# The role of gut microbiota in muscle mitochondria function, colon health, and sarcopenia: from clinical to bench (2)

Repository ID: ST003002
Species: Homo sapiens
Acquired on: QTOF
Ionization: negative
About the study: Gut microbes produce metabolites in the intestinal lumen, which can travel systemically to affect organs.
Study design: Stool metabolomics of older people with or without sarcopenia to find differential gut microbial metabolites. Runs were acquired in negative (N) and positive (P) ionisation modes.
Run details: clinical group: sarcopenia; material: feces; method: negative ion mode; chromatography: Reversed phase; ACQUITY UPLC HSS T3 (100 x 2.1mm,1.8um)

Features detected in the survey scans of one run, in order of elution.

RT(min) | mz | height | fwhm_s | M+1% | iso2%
1.13 | 155.035 | 7.8e2 | 4 | - | -
1.13 | 275.077 | 7.8e2 | 7 | - | -
1.13 | 527.161 | 7.2e2 | 3 | - | -
1.13 | 313.140 | 6.9e2 | 2 | - | -
1.13 | 191.056 | 5.4e2 | 7 | - | -
1.13 | 247.079 | 5.3e2 | 4 | - | -
1.13 | 284.124 | 5.3e2 | 7 | - | -
1.13 | 277.051 | 5.2e2 | 2 | - | -
1.13 | 351.088 | 5.1e2 | 2 | - | -
1.13 | 240.096 | 4.9e2 | 3 | - | -
1.13 | 629.192 | 4.8e2 | 5 | - | -
1.13 | 199.065 | 4.6e2 | 6 | - | -
1.13 | 171.030 | 4.6e2 | 4 | - | -
1.13 | 195.033 | 4.3e2 | 8 | - | -
1.13 | 303.071 | 4.3e2 | 17 | - | -
1.13 | 109.030 | 4.1e2 | 7 | - | -
1.13 | 114.056 | 4.1e2 | 4 | - | -
1.13 | 177.026 | 3.8e2 | 4 | - | -
1.13 | 261.060 | 3.6e2 | 2 | - | -
1.13 | 363.094 | 3.5e2 | 2 | - | -
1.14 | 399.097 | 1.1e3 | 4 | - | -
1.14 | 142.051 | 7.2e2 | 4 | - | -
1.14 | 247.040 | 6.6e2 | 3 | - | -
1.14 | 196.072 | 5.9e2 | 2 | - | -
1.14 | 237.007 | 5.6e2 | 2 | - | -
1.14 | 201.041 | 5.2e2 | 10 | - | -
1.14 | 279.020 | 4.4e2 | 3 | - | -
1.14 | 179.002 | 4.3e2 | 8 | - | -
1.14 | 246.062 | 4.1e2 | 4 | - | -
1.14 | 365.108 | 4.0e2 | 5 | - | -
1.14 | 182.046 | 4.0e2 | 7 | - | -
1.14 | 220.029 | 3.7e2 | 5 | - | -
1.14 | 196.976 | 3.7e2 | 10 | - | -
1.14 | 111.046 | 3.6e2 | 4 | - | -
1.14 | 154.052 | 3.3e2 | 4 | - | -
1.14 | 175.061 | 3.3e2 | 4 | - | -
1.14 | 232.084 | 3.1e2 | 2 | - | -
1.14 | 273.108 | 2.7e2 | 5 | - | -
1.15 | 243.062 | 1.3e3 | 3 | - | -
1.15 | 306.059 | 8.4e2 | 3 | - | -
1.15 | 279.038 | 6.0e2 | 2 | - | -
1.15 | 168.066 | 4.7e2 | 2 | - | -
1.15 | 251.023 | 4.4e2 | 11 | - | -
1.15 | 415.100 | 4.2e2 | 15 | - | -
1.15 | 167.036 | 4.1e2 | 3 | - | -
1.15 | 169.017 | 3.9e2 | 2 | - | -
1.15 | 380.128 | 3.6e2 | 3 | - | -
1.15 | 327.079 | 3.0e2 | 6 | - | -
1.15 | 235.077 | 2.9e2 | 3 | - | -
1.16 | 166.051 | 1.1e3 | 3 | - | -
1.16 | 249.007 | 5.7e2 | 6 | - | -
1.16 | 335.097 | 3.7e2 | 4 | - | -
1.17 | 169.050 | 5.0e2 | 3 | - | -
1.17 | 379.123 | 3.8e2 | 5 | - | -
1.17 | 229.035 | 6.8e2 | 5 | - | -
1.17 | 173.082 | 4.7e2 | 4 | - | -
1.17 | 156.067 | 3.5e2 | 7 | - | -
1.17 | 407.118 | 3.5e2 | 4 | - | -
1.18 | 245.013 | 1.2e3 | 4 | - | -
1.18 | 186.077 | 6.5e2 | 4 | - | -
1.18 | 289.088 | 4.2e2 | 4 | - | -
1.18 | 314.089 | 4.2e2 | 4 | - | -
1.18 | 128.017 | 3.1e2 | 4 | - | -
1.19 | 161.045 | 9.6e2 | 8 | - | -
1.19 | 442.119 | 6.8e2 | 14 | - | -
1.19 | 228.051 | 5.0e2 | 6 | - | -
1.19 | 298.103 | 4.9e2 | 8 | - | -
1.19 | 259.082 | 3.8e2 | 7 | - | -
1.19 | 143.035 | 3.8e2 | 5 | - | -
1.19 | 981.016 | 3.5e2 | 103 | - | -
1.20 | 113.025 | 1.4e3 | 5 | - | -
1.20 | 245.067 | 1.3e3 | 8 | - | -
1.20 | 173.045 | 6.7e2 | 14 | - | -
1.20 | 217.029 | 5.6e2 | 4 | - | -
1.20 | 266.077 | 5.3e2 | 3 | - | -
1.20 | 201.085 | 5.3e2 | 3 | - | -
1.20 | 257.069 | 3.7e2 | 3 | - | -
1.20 | 285.107 | 2.8e2 | 3 | - | -
1.21 | 116.018 | 7.9e2 | 5 | - | -
1.21 | 140.072 | 6.1e2 | 3 | - | -
1.21 | 174.077 | 4.8e2 | 8 | - | -
1.21 | 210.087 | 4.3e2 | 3 | - | -
1.21 | 224.104 | 3.7e2 | 2 | - | -
1.21 | 333.085 | 3.6e2 | 3 | - | -
1.21 | 455.140 | 3.2e2 | 3 | - | -
1.22 | 232.029 | 5.0e2 | 3 | - | -
1.22 | 171.066 | 3.0e2 | 3 | - | -
1.23 | 201.079 | 8.9e2 | 4 | - | -
1.23 | 258.099 | 5.2e2 | 8 | - | -
1.23 | 367.071 | 3.8e2 | 4 | - | -
1.23 | 227.064 | 3.0e2 | 6 | - | -
1.24 | 281.886 | 1.5e3 | 4 | - | -
1.24 | 283.883 | 1.3e3 | 4 | - | -
1.24 | 247.906 | 1.3e3 | 5 | - | -
1.24 | 261.056 | 4.1e2 | 10 | - | -
1.24 | 124.041 | 3.9e2 | 4 | - | -
1.24 | 277.860 | 2.9e2 | 3 | - | -
1.24 | 307.050 | 2.7e2 | 3 | - | -
1.25 | 194.082 | 1.4e3 | 4 | - | -
1.25 | 164.058 | 8.9e2 | 4 | - | -
1.25 | 99.009 | 7.9e2 | 5 | - | -
1.25 | 259.130 | 5.8e2 | 9 | - | -
1.25 | 285.880 | 4.4e2 | 3 | - | -
1.25 | 120.038 | 4.0e2 | 3 | - | -
1.25 | 98.026 | 3.7e2 | 5 | - | -
1.26 | 269.069 | 3.4e2 | 13 | - | -
1.26 | 279.857 | 2.8e2 | 2 | - | -
1.26 | 238.120 | 2.7e2 | 2 | - | -
1.27 | 197.068 | 8.0e2 | 3 | - | -
1.27 | 239.067 | 5.3e2 | 6 | - | -
1.27 | 241.885 | 5.3e2 | 5 | - | -
1.27 | 212.057 | 5.2e2 | 4 | - | -
1.27 | 142.051 | 3.5e2 | 2 | - | -
1.27 | 243.882 | 3.1e2 | 4 | - | -
1.27 | 125.874 | 9.8e2 | 33 | - | -
1.27 | 341.098 | 5.5e2 | 4 | - | -
1.27 | 674.176 | 4.8e2 | 55 | - | -
1.27 | 512.124 | 3.8e2 | 15 | - | -
1.28 | 229.072 | 5.2e2 | 15 | - | -
1.29 | 217.071 | 3.1e2 | 4 | - | -
1.30 | 135.031 | 6.3e2 | 4 | - | -
1.30 | 165.042 | 5.5e2 | 5 | - | -
1.30 | 103.040 | 4.8e2 | 10 | - | -
1.30 | 377.888 | 4.4e2 | 3 | - | -
1.30 | 330.068 | 3.8e2 | 3 | - | -
1.30 | 137.025 | 2.8e2 | 4 | - | -
1.31 | 112.023 | 8.9e2 | 5 | - | -
1.31 | 227.066 | 8.0e2 | 5 | - | -
1.31 | 216.055 | 4.2e2 | 5 | - | -
1.31 | 145.042 | 3.6e2 | 2 | - | -
1.31 | 709.149 | 3.3e2 | 9 | - | -
1.31 | 182.046 | 3.1e2 | 2 | - | -
1.32 | 283.068 | 5.0e2 | 3 | - | -
1.32 | 375.891 | 4.4e2 | 4 | - | -
1.32 | 649.159 | 2.7e2 | 3 | - | -
1.32 | 217.108 | 8.2e2 | 4 | - | -
1.32 | 477.124 | 7.4e2 | 20 | - | -
1.32 | 611.181 | 6.7e2 | 57 | - | -
1.32 | 282.084 | 6.2e2 | 4 | - | -
1.32 | 244.080 | 3.8e2 | 5 | - | -
1.33 | 147.067 | 1.6e3 | 4 | - | -
1.33 | 340.149 | 6.6e2 | 3 | - | -
1.33 | 341.972 | 4.1e2 | 3 | - | -
1.33 | 287.115 | 3.9e2 | 4 | - | -
1.33 | 130.943 | 3.7e2 | 11 | - | -
1.34 | 297.108 | 4.1e2 | 4 | - | -
1.34 | 350.072 | 3.7e2 | 8 | - | -
1.35 | 303.019 | 4.0e2 | 2 | - | -
1.35 | 110.985 | 4.0e2 | 12 | - | -
1.36 | 210.088 | 9.4e2 | 7 | - | -
1.36 | 187.018 | 5.0e2 | 5 | - | -
1.36 | 228.088 | 4.2e2 | 2 | - | -
1.36 | 310.141 | 3.2e2 | 4 | - | -
1.36 | 527.159 | 3.0e2 | 6 | - | -
1.36 | 226.072 | 3.0e2 | 3 | - | -
1.37 | 647.158 | 5.3e2 | 52 | - | -
1.37 | 257.067 | 5.3e2 | 18 | - | -
1.37 | 347.100 | 4.8e2 | 7 | - | -
1.37 | 97.960 | 4.0e2 | 26 | - | -
1.37 | 237.088 | 3.6e2 | 5 | - | -
1.37 | 223.842 | 2.8e2 | 5 | - | -
1.37 | 311.087 | 7.7e2 | 6 | - | -
1.37 | 156.066 | 5.5e2 | 4 | - | -
1.37 | 157.992 | 4.0e2 | 6 | - | -
1.37 | 176.002 | 3.7e2 | 4 | - | -
1.38 | 316.103 | 3.4e2 | 7 | - | -
1.38 | 269.066 | 3.1e2 | 2 | - | -
1.39 | 168.066 | 1.1e3 | 6 | - | -
1.39 | 361.113 | 4.6e2 | 15 | - | -
1.39 | 124.041 | 4.6e2 | 7 | - | -
1.39 | 262.039 | 3.9e2 | 13 | - | -
1.39 | 198.077 | 3.8e2 | 2 | - | -
1.39 | 185.055 | 3.7e2 | 2 | - | -
1.39 | 411.089 | 3.3e2 | 2 | - | -
1.40 | 98.957 | 1.6e3 | 201 | - | -
1.40 | 176.837 | 9.4e2 | 30 | - | -
1.40 | 194.928 | 5.6e2 | 24 | - | -
1.41 | 214.072 | 1.1e3 | 7 | - | -
1.41 | 398.094 | 3.5e2 | 12 | - | -
1.41 | 323.053 | 3.4e2 | 7 | - | -
1.42 | 127.871 | 5.9e2 | 34 | - | -
1.42 | 179.841 | 4.5e2 | 21 | - | -
1.43 | 114.056 | 8.1e2 | 6 | - | -
1.43 | 239.066 | 7.0e2 | 7 | - | -
1.43 | 129.056 | 4.2e2 | 30 | - | -
1.44 | 261.055 | 1.3e3 | 5 | - | -
1.44 | 125.035 | 8.9e2 | 4 | - | -
1.44 | 201.889 | 3.8e2 | 8 | - | -
1.44 | 393.893 | 2.9e2 | 11 | - | -
1.45 | 144.066 | 8.0e2 | 5 | - | -
1.45 | 135.031 | 5.7e2 | 6 | - | -
1.45 | 158.847 | 3.2e2 | 5 | - | -
1.46 | 377.887 | 6.9e2 | 6 | - | -
1.46 | 375.891 | 6.4e2 | 6 | - | -
1.46 | 371.075 | 5.0e2 | 7 | - | -
1.46 | 223.843 | 3.2e2 | 3 | - | -
1.46 | 112.023 | 1.3e3 | 7 | - | -
1.46 | 280.028 | 5.4e2 | 9 | - | -
1.46 | 201.124 | 3.7e2 | 3 | - | -
1.46 | 503.116 | 2.7e2 | 6 | - | -
1.47 | 395.118 | 6.8e2 | 7 | - | -
1.47 | 288.080 | 5.1e2 | 12 | - | -
1.47 | 212.057 | 4.5e2 | 10 | - | -
1.47 | 177.845 | 3.9e2 | 19 | - | -
1.48 | 468.149 | 9.1e2 | 7 | - | -
1.48 | 153.042 | 8.3e2 | 6 | - | -
1.48 | 384.934 | 4.1e2 | 13 | - | -
1.48 | 315.119 | 2.9e2 | 4 | - | -
1.49 | 211.072 | 1.5e3 | 6 | - | -
1.49 | 470.147 | 3.5e2 | 5 | - | -
1.49 | 167.083 | 3.0e2 | 5 | - | -
1.49 | 315.073 | 2.8e2 | 3 | - | -
1.50 | 266.089 | 1.1e3 | 5 | - | -
1.50 | 110.073 | 5.3e2 | 7 | - | -
1.50 | 335.096 | 3.5e2 | 5 | - | -
1.50 | 269.067 | 3.3e2 | 20 | - | -
1.50 | 243.896 | 3.2e2 | 7 | - | -
1.51 | 197.046 | 9.9e2 | 9 | - | -
1.51 | 130.944 | 3.5e2 | 2 | - | -
1.51 | 238.083 | 8.0e2 | 6 | - | -
1.51 | 194.093 | 5.5e2 | 4 | - | -
1.51 | 509.199 | 4.6e2 | 6 | - | -
1.51 | 313.908 | 3.1e2 | 4 | - | -
1.52 | 263.113 | 4.1e2 | 4 | - | -
1.52 | 303.069 | 2.8e2 | 3 | - | -
1.53 | 256.082 | 6.3e2 | 8 | - | -
1.53 | 241.928 | 5.0e2 | 4 | - | -
1.54 | 239.931 | 1.1e3 | 5 | - | -
1.54 | 251.863 | 8.2e2 | 5 | - | -
1.54 | 275.907 | 5.6e2 | 5 | - | -
1.54 | 277.904 | 4.1e2 | 4 | - | -
1.54 | 273.935 | 3.6e2 | 2 | - | -
1.55 | 217.884 | 1.4e3 | 5 | - | -
1.55 | 253.860 | 8.9e2 | 5 | - | -
1.55 | 271.939 | 7.3e2 | 3 | - | -
1.55 | 331.960 | 6.7e2 | 3 | - | -
1.55 | 138.056 | 6.4e2 | 11 | - | -
1.55 | 263.975 | 6.3e2 | 4 | - | -
1.55 | 307.916 | 4.4e2 | 2 | - | -
1.55 | 295.984 | 4.1e2 | 2 | - | -
1.55 | 309.913 | 3.1e2 | 2 | - | -
1.55 | 175.061 | 2.9e2 | 3 | - | -
1.56 | 202.861 | 5.9e2 | 5 | - | -
1.56 | 182.897 | 5.0e2 | 4 | - | -
1.56 | 151.026 | 3.8e2 | 8 | - | -
1.56 | 255.858 | 3.6e2 | 4 | - | -
1.56 | 200.863 | 7.5e2 | 5 | - | -
1.56 | 189.040 | 6.3e2 | 9 | - | -
1.56 | 156.067 | 5.7e2 | 7 | - | -
1.56 | 259.816 | 4.7e2 | 26 | - | -
1.56 | 108.046 | 3.7e2 | 7 | - | -
1.57 | 182.045 | 1.3e3 | 9 | - | -
1.57 | 267.073 | 4.8e2 | 5 | - | -
1.58 | 201.802 | 4.8e2 | 36 | - | -
1.59 | 222.830 | 5.1e2 | 31 | - | -
1.59 | 393.893 | 3.7e2 | 18 | - | -
1.59 | 116.072 | 3.4e2 | 3 | - | -
1.59 | 231.046 | 3.4e2 | 5 | - | -
1.60 | 283.068 | 6.1e2 | 9 | - | -
1.61 | 146.966 | 5.6e2 | 42 | - | -
1.61 | 138.031 | 4.7e2 | 4 | - | -
1.61 | 269.914 | 4.6e2 | 23 | - | -
1.61 | 378.918 | 4.0e2 | 42 | - | -
1.61 | 170.884 | 3.7e2 | 14 | - | -
1.61 | 243.897 | 3.1e2 | 5 | - | -
1.61 | 158.847 | 2.7e2 | 10 | - | -
1.61 | 197.032 | 1.3e3 | 5 | - | -
1.61 | 253.082 | 6.2e2 | 8 | - | -
1.61 | 94.030 | 4.5e2 | 11 | - | -
1.61 | 225.930 | 4.4e2 | 19 | - | -
1.61 | 185.047 | 3.6e2 | 6 | - | -
1.61 | 204.033 | 3.3e2 | 3 | - | -
1.62 | 178.834 | 8.9e2 | 40 | - | -
1.62 | 219.978 | 5.5e2 | 24 | - | -
1.62 | 198.077 | 4.6e2 | 6 | - | -
1.62 | 124.890 | 3.3e2 | 6 | - | -
1.63 | 189.957 | 1.1e3 | 27 | - | -
1.63 | 245.061 | 5.7e2 | 6 | - | -
1.63 | 224.826 | 5.0e2 | 29 | - | -
1.63 | 97.961 | 3.1e2 | 13 | - | -
1.63 | 192.958 | 3.1e2 | 2 | - | -
1.64 | 249.978 | 1.1e3 | 35 | - | -
1.64 | 188.093 | 6.6e2 | 26 | - | -
1.64 | 485.105 | 3.1e2 | 5 | - | -
1.65 | 168.887 | 8.9e2 | 22 | - | -
1.65 | 103.920 | 6.0e2 | 37 | - | -
1.65 | 165.912 | 4.8e2 | 24 | - | -
1.65 | 223.842 | 3.1e2 | 3 | - | -
1.66 | 259.082 | 6.5e2 | 7 | - | -
1.66 | 517.212 | 6.1e2 | 5 | - | -
1.66 | 291.988 | 3.9e2 | 34 | - | -
1.66 | 116.929 | 3.8e2 | 27 | - | -
1.66 | 189.858 | 3.6e2 | 5 | - | -
1.66 | 447.111 | 3.1e2 | 3 | - | -
1.67 | 130.943 | 3.9e2 | 17 | - | -
1.67 | 232.028 | 2.8e2 | 6 | - | -
1.69 | 271.083 | 4.4e2 | 28 | - | -
1.69 | 229.003 | 3.9e2 | 5 | - | -
1.69 | 183.879 | 3.8e2 | 5 | - | -
1.70 | 339.119 | 3.6e2 | 3 | - | -
1.71 | 181.054 | 1.1e3 | 4 | - | -
1.71 | 216.012 | 7.7e2 | 7 | - | -
1.71 | 185.962 | 7.5e2 | 5 | - | -
1.71 | 220.931 | 6.6e2 | 6 | - | -
1.71 | 266.950 | 6.5e2 | 6 | - | -
1.71 | 261.977 | 5.5e2 | 7 | - | -
1.71 | 201.034 | 5.5e2 | 6 | - | -
1.71 | 175.061 | 3.3e2 | 6 | - | -
1.71 | 295.870 | 1.4e3 | 6 | - | -
1.71 | 387.140 | 1.0e3 | 8 | - | -
1.71 | 250.984 | 8.4e2 | 6 | - | -
1.71 | 153.017 | 8.0e2 | 5 | - | -
1.71 | 351.965 | 6.5e2 | 5 | - | -
1.71 | 144.066 | 4.7e2 | 11 | - | -
1.71 | 202.108 | 4.1e2 | 4 | - | -
1.71 | 138.020 | 3.6e2 | 13 | - | -
1.71 | 289.880 | 3.5e2 | 4 | - | -
1.71 | 204.959 | 3.3e2 | 5 | - | -
1.71 | 189.076 | 3.3e2 | 2 | - | -
1.72 | 285.059 | 1.3e3 | 4 | - | -
1.72 | 231.978 | 9.1e2 | 6 | - | -
1.72 | 281.914 | 7.6e2 | 5 | - | -
1.72 | 301.024 | 6.6e2 | 5 | - | -
1.72 | 188.994 | 3.4e2 | 6 | - | -
1.72 | 368.083 | 3.4e2 | 8 | - | -
1.72 | 133.015 | 3.3e2 | 4 | - | -
1.72 | 89.025 | 2.9e2 | 4 | - | -
1.73 | 139.889 | 4.7e2 | 6 | - | -
1.73 | 282.918 | 4.6e2 | 6 | - | -
1.73 | 173.045 | 4.3e2 | 6 | - | -
1.73 | 168.066 | 3.1e2 | 12 | - | -
1.73 | 212.056 | 3.1e2 | 8 | - | -
1.73 | 226.072 | 3.1e2 | 7 | - | -
1.74 | 256.082 | 8.1e2 | 8 | - | -
1.74 | 369.087 | 5.9e2 | 6 | - | -
1.74 | 259.894 | 5.3e2 | 5 | - | -
1.74 | 589.233 | 5.2e2 | 5 | - | -
1.74 | 285.108 | 3.4e2 | 3 | - | -
1.74 | 193.017 | 3.2e2 | 2 | - | -
1.74 | 341.065 | 3.2e2 | 6 | - | -
1.74 | 255.054 | 3.0e2 | 4 | - | -
1.75 | 257.073 | 6.2e2 | 7 | - | -
1.75 | 197.067 | 5.8e2 | 4 | - | -
1.76 | 333.028 | 1.2e3 | 10 | - | -
1.76 | 237.099 | 5.4e2 | 4 | - | -
1.76 | 99.046 | 3.1e2 | 5 | - | -
1.76 | 161.082 | 1.5e3 | 4 | - | -
1.76 | 305.087 | 1.2e3 | 9 | - | -
1.76 | 190.038 | 4.3e2 | 5 | - | -
1.76 | 87.009 | 4.0e2 | 9 | - | -
1.77 | 493.167 | 1.0e3 | 12 | - | -
1.77 | 140.035 | 5.7e2 | 5 | - | -
1.77 | 161.045 | 3.6e2 | 8 | - | -
1.77 | 266.066 | 3.1e2 | 2 | - | -
1.78 | 198.077 | 5.0e2 | 11 | - | -
1.78 | 555.158 | 4.6e2 | 13 | - | -
1.79 | 189.858 | 3.8e2 | 9 | - | -
1.79 | 137.072 | 3.3e2 | 5 | - | -
1.80 | 520.187 | 1.2e3 | 8 | - | -
1.80 | 101.025 | 3.2e2 | 4 | - | -
1.80 | 530.132 | 3.1e2 | 2 | - | -
1.81 | 267.008 | 7.1e2 | 13 | - | -
1.81 | 236.986 | 6.3e2 | 9 | - | -
1.81 | 257.068 | 3.1e2 | 9 | - | -
1.81 | 279.019 | 2.9e2 | 4 | - | -
1.81 | 147.045 | 1.1e3 | 4 | - | -
1.81 | 303.018 | 5.3e2 | 6 | - | -
1.81 | 189.041 | 3.2e2 | 3 | - | -
1.81 | 223.026 | 2.9e2 | 4 | - | -
1.82 | 277.092 | 6.8e2 | 8 | - | -
1.82 | 214.071 | 5.3e2 | 11 | - | -
1.82 | 655.218 | 4.8e2 | 7 | - | -
1.82 | 425.068 | 3.2e2 | 7 | - | -
1.83 | 97.000 | 8.7e2 | 6 | - | -
1.83 | 74.007 | 4.9e2 | 7 | - | -
1.83 | 682.238 | 4.4e2 | 8 | - | -
1.83 | 404.081 | 4.1e2 | 5 | - | -
1.83 | 377.065 | 4.0e2 | 4 | - | -
1.83 | 257.066 | 3.7e2 | 6 | - | -
1.83 | 165.912 | 3.5e2 | 12 | - | -
1.83 | 155.035 | 3.2e2 | 3 | - | -
1.83 | 170.884 | 3.2e2 | 7 | - | -
1.83 | 649.164 | 2.8e2 | 5 | - | -
1.84 | 593.170 | 1.2e3 | 22 | 34 | -
1.84 | 262.038 | 1.1e3 | 5 | - | -
1.84 | 171.061 | 6.0e2 | 6 | - | -
1.85 | 377.888 | 1.0e3 | 7 | - | -
1.85 | 375.890 | 9.4e2 | 7 | - | -
1.85 | 143.066 | 8.0e2 | 6 | - | -
1.85 | 379.885 | 4.3e2 | 3 | - | -
1.85 | 97.030 | 3.2e2 | 4 | - | -
1.85 | 773.232 | 3.0e2 | 5 | - | -
1.86 | 412.182 | 5.2e2 | 3 | - | -
1.86 | 175.061 | 9.8e2 | 10 | - | -
1.86 | 108.020 | 7.8e2 | 4 | - | -
1.86 | 225.087 | 5.0e2 | 3 | - | -
1.86 | 291.988 | 4.5e2 | 14 | - | -
1.86 | 384.934 | 3.5e2 | 13 | - | -
1.87 | 304.078 | 7.5e2 | 3 | - | -
1.87 | 401.924 | 6.8e2 | 2 | - | -
